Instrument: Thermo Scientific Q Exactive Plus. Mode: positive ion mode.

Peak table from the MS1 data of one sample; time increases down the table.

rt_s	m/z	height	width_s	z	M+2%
647	442.316	1.2e6	3	-	-
647	623.890	1.2e6	3	-	-
647	619.634	1.1e6	3	2	-
647	615.126	9.8e5	3	2	-
647	610.368	9.8e5	6	3	-
647	611.120	9.7e5	3	2	-
647	610.869	9.5e5	4	-	-
647	619.384	9.2e5	3	2	-
647	623.640	8.5e5	4	2	-
647	601.116	8.5e5	4	-	-
647	590.859	8.4e5	6	2	-
647	489.098	8.2e5	4	-	-
647	371.258	8.1e5	4	-	-
647	629.384	7.8e5	3	3	-
647	502.719	7.6e5	3	-	-
647	488.897	7.5e5	3	-	-
647	592.603	7.5e5	5	2	-
647	506.526	7.4e5	3	-	-
647	499.313	7.4e5	3	-	-
647	623.709	7.2e5	3	3	-
647	492.302	7.1e5	2	-	-
647	492.503	7.0e5	3	-	-
647	489.299	6.6e5	3	-	-
647	502.920	6.4e5	3	-	-
647	492.704	6.2e5	3	-	-
647	502.519	6.2e5	4	-	-
647	495.909	5.7e5	5	-	-
647	481.054	5.6e5	4	-	-
648	609.629	2.5e6	5	2	-
648	609.378	2.0e6	5	2	-
648	614.338	1.3e6	7	2	-
648	591.111	9.2e5	6	-	-
648	605.373	9.1e5	4	-	-
648	596.608	8.3e5	4	2	-
648	596.859	8.1e5	5	2	-
648	605.121	7.9e5	6	2	-
648	592.351	7.5e5	4	2	-
648	600.865	7.5e5	6	2	-
648	480.804	6.0e5	4	-	-
649	651.374	3.6e6	5	2	-
649	585.335	2.0e6	6	2	-
649	642.861	1.2e6	5	2	-
649	576.822	8.4e5	6	2	-
649	601.866	7.0e5	6	2	-
649	634.346	6.3e5	5	2	-
649	568.308	5.3e5	6	-	-
650	514.930	2.5e6	4	-	-
650	515.130	2.1e6	3	-	-
650	639.154	2.1e6	4	-	-
650	514.729	2.0e6	4	-	-
650	620.635	1.9e6	6	2	-
650	638.903	1.6e6	4	2	-
650	620.886	1.4e6	5	-	-
650	649.735	1.4e6	4	3	-
650	634.897	1.0e6	3	-	-
650	515.331	1.0e6	4	-	-
650	626.383	9.9e5	4	-	-
650	622.127	8.9e5	4	-	-
650	497.903	8.7e5	3	-	-
650	511.524	8.5e5	4	-	-
650	501.309	8.3e5	3	-	-
650	621.876	8.1e5	3	2	-
650	630.640	7.9e5	4	-	-
650	635.148	7.5e5	3	-	-
650	501.108	7.4e5	4	-	-
650	639.655	7.3e5	4	-	-
650	504.714	7.2e5	4	-	-
650	497.702	7.2e5	4	-	-
650	626.133	7.1e5	4	2	-
650	603.609	6.8e5	5	-	-
650	612.122	6.7e5	5	-	-
650	511.324	6.4e5	4	-	-
650	508.119	6.4e5	5	-	-
650	501.509	6.4e5	3	-	-
650	611.872	6.3e5	6	2	-
650	630.389	6.2e5	5	2	-
650	498.104	6.1e5	4	-	-
650	504.914	5.8e5	3	-	-
650	607.615	5.6e5	4	2	-
650	634.646	5.4e5	4	-	-
650	504.513	5.4e5	3	-	-
650	499.915	5.4e5	5	-	-
650	511.725	5.2e5	4	-	-
650	625.044	1.1e6	5	3	-
650	491.810	1.1e6	4	2	-
650	492.061	1.0e6	4	-	-
650	602.117	8.8e5	6	-	-
650	616.379	7.4e5	6	-	-
650	616.128	5.9e5	6	2	-
650	303.170	5.6e5	6	-	-
651	523.735	2.6e6	4	-	-
651	523.935	2.1e6	4	-	-
651	650.160	1.4e6	4	2	-
651	649.909	1.2e6	4	2	-
651	524.136	1.1e6	4	-	-
651	510.114	8.8e5	4	-	-
651	506.709	8.0e5	4	-	-
651	513.519	7.2e5	4	-	-
651	509.913	7.1e5	4	-	-
651	641.647	6.9e5	4	-	-
651	645.904	6.6e5	4	2	-
651	506.909	6.2e5	4	-	-
651	516.724	6.1e5	4	-	-
651	517.125	5.8e5	5	-	-
651	633.133	5.8e5	4	-	-
651	513.720	5.7e5	4	-	-
651	513.318	5.3e5	4	-	-
651	637.140	5.2e5	4	2	-
652	673.387	3.2e6	4	2	-
652	523.534	2.2e6	4	-	-
652	631.642	1.8e6	5	2	-
652	631.391	1.5e6	5	2	-
652	636.351	1.2e6	6	2	-
652	520.330	1.0e6	4	-	-
652	664.874	1.0e6	4	2	-
652	508.921	7.8e5	5	-	-
652	520.531	7.7e5	4	-	-
652	612.873	7.4e5	5	2	-
652	508.720	7.2e5	5	-	-
652	506.508	7.2e5	4	-	-
652	516.924	7.1e5	4	-	-
652	520.129	7.1e5	4	-	-
652	627.386	7.0e5	5	-	-
652	637.390	6.5e5	4	-	-
652	510.314	6.5e5	4	-	-
652	618.873	6.3e5	4	2	-
652	509.121	6.2e5	4	-	-
652	641.396	6.0e5	4	2	-
652	627.135	5.6e5	6	2	-
652	632.882	5.5e5	4	2	-
652	645.653	5.3e5	4	2	-
652	622.878	5.3e5	6	2	-
653	503.068	1.4e6	3	-	-
653	502.817	1.3e6	4	2	-
653	607.849	1.2e6	4	2	-
653	664.411	1.0e6	9	3	-
653	613.124	7.4e5	6	-	-
653	598.835	7.0e5	6	2	-
653	623.129	6.4e5	5	-	-
653	656.359	6.0e5	5	2	-
654	532.540	2.8e6	3	-	-
654	532.741	2.2e6	3	-	-
654	532.340	1.8e6	5	-	-
654	661.167	1.4e6	3	2	-
654	250.112	1.2e6	4	-	-
654	518.919	1.1e6	3	-	-
654	515.514	1.1e6	3	-	-
654	532.941	1.0e6	4	-	-
654	277.143	1.0e6	4	-	-
654	660.916	1.0e6	3	2	-
654	529.135	9.7e5	4	-	-
654	525.729	8.3e5	3	-	-
654	518.718	8.2e5	3	-	-
654	528.934	8.1e5	3	-	-
654	515.313	8.1e5	3	-	-
654	515.715	7.9e5	3	-	-
654	517.525	7.9e5	6	-	-
654	522.324	7.4e5	4	-	-
654	519.120	7.2e5	3	-	-
654	639.720	7.1e5	6	3	-
654	644.140	7.1e5	3	-	-
654	529.336	6.4e5	4	-	-
654	648.397	6.2e5	3	-	-
654	522.124	6.2e5	3	-	-
654	525.529	5.9e5	4	-	-
654	522.525	5.8e5	4	-	-
654	652.654	5.7e5	4	-	-
654	656.909	5.4e5	4	-	-
654	642.648	1.4e6	5	2	-
654	642.398	1.1e6	5	2	-
654	517.726	9.5e5	5	-	-
654	624.130	7.5e5	6	2	-
654	638.392	7.2e5	4	-	-
654	517.926	6.5e5	5	-	-
654	623.880	5.7e5	6	2	-
654	634.384	5.4e5	4	-	-
654	634.136	5.4e5	5	-	-
654	638.141	5.2e5	6	2	-
655	541.345	2.9e6	4	-	-
655	541.546	2.0e6	4	-	-
655	541.144	2.0e6	4	-	-
655	245.153	1.6e6	3	2	-
655	513.823	1.6e6	4	2	-
655	514.074	1.4e6	4	-	-
655	527.724	1.1e6	4	-	-
655	537.940	1.0e6	4	-	-
655	524.319	1.0e6	4	-	-
655	672.173	1.0e6	4	2	-
655	671.922	9.4e5	3	2	-
655	534.534	9.1e5	4	-	-
655	524.519	9.0e5	3	-	-
655	531.129	8.5e5	4	-	-
655	531.330	8.0e5	4	-	-
655	524.118	7.7e5	4	-	-
655	530.929	7.5e5	4	-	-
655	538.141	7.0e5	4	-	-
655	679.086	6.8e5	4	3	-
655	534.334	6.2e5	4	-	-
655	534.735	6.1e5	5	-	-
656	695.400	2.7e6	4	2	-
656	354.249	1.5e6	10	1	-
656	653.655	1.2e6	5	-	-
656	658.364	1.1e6	7	2	-
656	541.746	1.1e6	4	-	-
656	686.887	9.0e5	5	2	-
656	527.523	8.7e5	4	-	-
656	537.739	8.3e5	4	-	-
656	653.404	7.8e5	5	2	-
656	526.732	7.8e5	5	-	-
656	527.925	7.1e5	4	-	-
656	337.222	6.3e5	10	-	-
656	654.393	5.7e5	6	3	-
656	526.932	5.5e5	4	-	-
656	678.372	5.2e5	5	2	-
656	509.504	5.2e5	3	-	-
657	629.361	1.7e6	6	2	-
657	526.531	1.3e6	5	-	-
657	526.331	1.0e6	6	-	-
657	620.848	6.7e5	6	2	-
657	635.137	6.5e5	6	-	-
657	516.316	6.4e5	4	-	-
657	634.886	5.7e5	7	-	-
658	589.302	2.6e6	3	1	-
658	550.150	2.3e6	4	-	-
658	549.950	2.0e6	3	-	-
658	550.351	1.7e6	3	-	-
658	524.830	1.5e6	4	2	-
658	533.124	1.4e6	3	-	-
658	525.080	1.4e6	4	2	-
658	546.745	1.3e6	3	-	-
658	513.298	1.2e6	3	-	-
658	550.551	1.2e6	3	-	-
658	539.935	1.1e6	3	-	-
658	536.529	1.0e6	4	-	-
658	664.661	9.8e5	5	-	-
658	532.923	9.7e5	3	-	-
658	347.243	8.9e5	4	-	-
658	543.340	8.7e5	4	-	-
658	533.325	8.7e5	3	-	-
658	546.545	8.6e5	4	-	-
658	543.139	8.3e5	3	-	-
658	546.946	7.9e5	4	-	-
658	683.180	7.9e5	3	2	-
658	536.328	7.8e5	4	-	-
658	536.730	7.6e5	4	-	-
658	543.540	7.6e5	3	-	-
658	539.734	7.4e5	4	-	-
658	540.135	7.0e5	4	-	-
658	664.912	6.9e5	5	-	-
658	405.263	6.8e5	4	-	-
658	536.931	6.0e5	3	-	-
658	294.155	6.0e5	8	-	-
658	682.929	5.9e5	3	2	-
658	693.761	5.4e5	4	3	-
658	666.153	5.4e5	3	-	-
658	670.410	5.3e5	3	-	-
658	717.413	2.3e6	4	2	-
658	535.336	1.7e6	4	2	-
658	535.537	1.1e6	4	-	-
658	535.135	1.1e6	5	-	-
658	484.287	8.2e5	5	3	-
658	506.311	6.5e5	4	2	-
658	521.715	6.4e5	4	-	-
658	537.353	6.0e5	3	-	-
658	646.143	5.8e5	6	-	-
658	531.931	5.6e5	5	-	-
658	521.514	5.5e5	2	-	-
658	645.893	5.4e5	6	2	-
658	521.915	5.3e5	4	-	-
659	558.956	2.8e6	3	-	-
659	559.157	1.9e6	3	-	-
659	558.755	1.9e6	4	-	-
659	559.357	1.1e6	4	-	-
659	545.334	1.0e6	3	-	-
659	680.377	1.0e6	6	2	-
659	541.929	9.4e5	3	-	-
659	542.130	8.5e5	3	-	-
659	545.535	8.5e5	3	-	-
659	555.551	8.4e5	3	-	-
659	440.261	8.1e5	5	3	-
659	548.740	7.8e5	4	-	-
659	541.728	7.7e5	3	-	-
659	555.752	7.7e5	4	-	-
659	545.133	7.3e5	4	-	-
659	548.940	7.3e5	3	-	-
659	555.350	7.1e5	3	-	-
659	552.145	6.8e5	3	-	-
659	552.346	6.7e5	3	-	-
659	708.900	6.6e5	4	2	-
659	545.736	6.5e5	3	-	-
659	548.539	6.4e5	3	-	-
659	694.186	5.8e5	3	-	-
659	551.944	5.2e5	4	-	-
659	542.331	5.2e5	3	-	-
660	536.087	1.9e6	3	-	-
660	544.141	1.4e6	5	-	-
660	544.342	1.4e6	4	-	-
660	543.941	1.1e6	6	-	-
660	675.668	7.0e5	4	2	-
660	540.736	6.5e5	5	-	-
660	530.520	6.1e5	4	-	-
660	544.543	6.0e5	4	-	-
660	536.588	5.5e5	3	-	-
660	657.150	5.5e5	5	-	-
660	531.831	5.3e5	4	-	-
660	537.331	5.2e5	6	-	-
661	567.761	2.5e6	4	-	-
661	567.962	1.9e6	4	-	-
661	567.561	1.8e6	3	-	-
661	355.263	1.1e6	4	-	-
661	568.163	9.9e5	4	-	-
661	550.734	8.9e5	4	-	-
661	564.356	8.9e5	3	-	-
661	560.951	7.2e5	4	-	-
661	557.746	7.2e5	3	-	-
661	550.935	6.9e5	3	-	-
661	553.939	6.9e5	4	-	-
661	517.318	6.6e5	6	2	-
661	554.340	6.3e5	4	-	-
661	517.569	6.1e5	5	-	-
661	560.750	6.0e5	4	-	-
661	568.363	6.0e5	3	-	-
661	705.193	5.9e5	3	-	-
661	561.151	5.7e5	4	-	-
661	557.345	5.6e5	3	-	-
661	705.444	5.2e5	3	-	-
662	498.962	1.7e6	5	3	-
662	739.426	1.6e6	4	2	-
662	552.946	1.5e6	4	-	-
662	552.746	1.2e6	5	-	-
662	553.147	1.1e6	6	-	-
662	554.140	1.1e6	4	1	-
662	202.216	9.1e5	4	-	-
662	557.545	8.6e5	4	1	87
662	564.556	8.6e5	4	-	-
662	553.348	7.2e5	3	-	-
662	686.675	6.8e5	4	-	-
662	535.920	6.6e5	3	-	-
662	550.533	5.9e5	4	-	-
662	564.155	5.8e5	4	-	-
662	549.541	5.7e5	4	-	-
662	542.731	5.5e5	4	-	-
662	589.302	3.5e6	6	1	7
662	576.566	2.6e6	3	-	-
662	576.767	2.0e6	3	-	-
662	576.366	1.7e6	4	-	-
662	547.093	1.6e6	3	2	-
662	546.843	1.5e6	3	2	-
662	576.967	1.3e6	3	-	-
662	573.161	1.0e6	3	-	-
662	569.756	9.7e5	3	-	-
662	562.945	9.4e5	4	-	-
662	573.362	8.9e5	3	-	-
662	702.390	8.2e5	7	2	-
662	559.740	7.9e5	4	-	-
662	572.960	7.7e5	3	-	-
662	538.331	7.5e5	4	-	-
662	563.146	7.2e5	4	-	-
662	566.551	6.8e5	3	-	-
662	559.338	6.8e5	3	-	-
662	562.744	6.8e5	4	-	-
662	566.350	6.8e5	4	-	-
662	566.150	6.4e5	4	-	-
662	569.956	6.4e5	5	-	-
662	569.555	6.0e5	4	-	-
662	577.168	5.4e5	4	-	-
663	561.752	1.4e6	5	-	-
663	454.936	1.3e6	4	3	-
663	561.953	1.3e6	4	-	-
663	561.551	1.0e6	6	-	-
663	528.575	7.6e5	4	-	-
663	528.325	6.7e5	8	2	-
663	562.154	6.3e5	4	-	-
663	546.937	5.2e5	4	-	-
664	585.372	2.2e6	3	-	-
664	585.572	1.8e6	3	-	-
664	585.171	1.7e6	3	-	-
664	442.316	1.5e6	4	1	-
664	558.100	1.4e6	4	-	-
664	389.268	1.2e6	4	1	-
664	585.773	1.1e6	3	-	-
664	571.750	1.1e6	4	1	-
664	581.966	1.0e6	3	-	-
664	571.951	9.0e5	3	-	-
664	568.344	8.6e5	4	-	-
664	578.560	8.4e5	6	-	-
664	571.549	7.8e5	4	1	-
664	582.167	7.1e5	3	-	-
664	578.360	7.1e5	3	-	-
664	575.156	6.8e5	4	1	110
664	578.762	6.8e5	3	-	-
664	575.357	6.6e5	3	-	-
664	568.545	6.6e5	6	-	-
664	581.766	6.1e5	3	-	-
664	502.286	5.8e5	4	3	-
664	574.955	5.7e5	2	-	-
664	568.144	5.6e5	3	-	-
664	548.130	5.6e5	4	-	-
664	582.369	5.4e5	3	-	-
665	513.638	2.4e6	4	3	-
